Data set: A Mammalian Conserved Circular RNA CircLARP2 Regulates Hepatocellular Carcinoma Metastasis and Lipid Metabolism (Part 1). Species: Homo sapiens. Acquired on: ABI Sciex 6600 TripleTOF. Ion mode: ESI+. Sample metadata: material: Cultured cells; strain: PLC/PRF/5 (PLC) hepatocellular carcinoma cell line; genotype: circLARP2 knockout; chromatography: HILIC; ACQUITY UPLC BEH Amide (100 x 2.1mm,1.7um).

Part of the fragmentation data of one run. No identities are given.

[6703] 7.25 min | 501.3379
strong (>30%): 56.0467 70.0610 70.0657 86.0973 104.0526 127.0777 129.1070 155.0767 235.1154 242.1528 327.1449 355.2340 501.3344

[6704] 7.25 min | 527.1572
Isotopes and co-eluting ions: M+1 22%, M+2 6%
strong (>30%): 527.1503
medium (5-30%): 365.1226
weak (<5%): 213.1133 295.0753 323.0959 347.0868 525.5190

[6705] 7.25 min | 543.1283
strong (>30%): 136.0575 137.0641 428.0312 429.0464
medium (5-30%): 97.0270 98.0275 147.0719 232.0957 233.0836 233.0922 233.1072 348.0587 349.0688 525.0359 525.0681 543.1271

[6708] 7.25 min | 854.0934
strong (>30%): 405.0722 405.0948 445.0475 445.0742 453.9943 471.9780 472.0055 525.0456 621.0468 654.0237 719.0620 832.1130

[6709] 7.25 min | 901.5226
strong (>30%): 901.5301
medium (5-30%): 609.2181 610.2001 766.1065

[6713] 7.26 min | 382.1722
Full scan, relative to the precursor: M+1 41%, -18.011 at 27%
strong (>30%): 70.0645 84.0456 110.0686 156.0722 181.0854 235.1132
medium (5-30%): 155.0451 170.0840 181.1005 182.0738 199.1044 209.0810 245.1116 346.1317 364.1537

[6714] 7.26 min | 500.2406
strong (>30%): 59.0601 70.0657 130.0475 136.0542 136.0591 226.1147 266.1087 339.1555 357.1885 367.1418 385.1634 385.1882 385.2020 482.1924

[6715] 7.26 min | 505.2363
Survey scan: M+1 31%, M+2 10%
strong (>30%): 505.2433
medium (5-30%): 86.0947 373.1571 391.1934 469.1886 487.2135 487.2477 488.2159 488.2438

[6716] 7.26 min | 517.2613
strong (>30%): 70.0657 129.1054 185.0954
medium (5-30%): 127.0792 245.1182 262.1373 333.1680 351.2485

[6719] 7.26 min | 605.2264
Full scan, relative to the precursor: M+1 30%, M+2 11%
strong (>30%): 70.0634 136.0525 348.0612 348.0743 428.0252 428.0688 465.9556 524.0349 542.0630 588.1659 588.2068

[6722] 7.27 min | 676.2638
strong (>30%): 428.0223 428.0485 524.0445
medium (5-30%): 104.0526 136.0591 232.0849 444.0785 542.0663 664.1028
weak (<5%): 97.0228 358.1958 444.0962 444.1110 450.0237 530.1873 530.2196 564.0747 632.2009 664.1210 664.1463

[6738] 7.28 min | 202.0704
strong (>30%): 80.0480 84.0804 101.0219
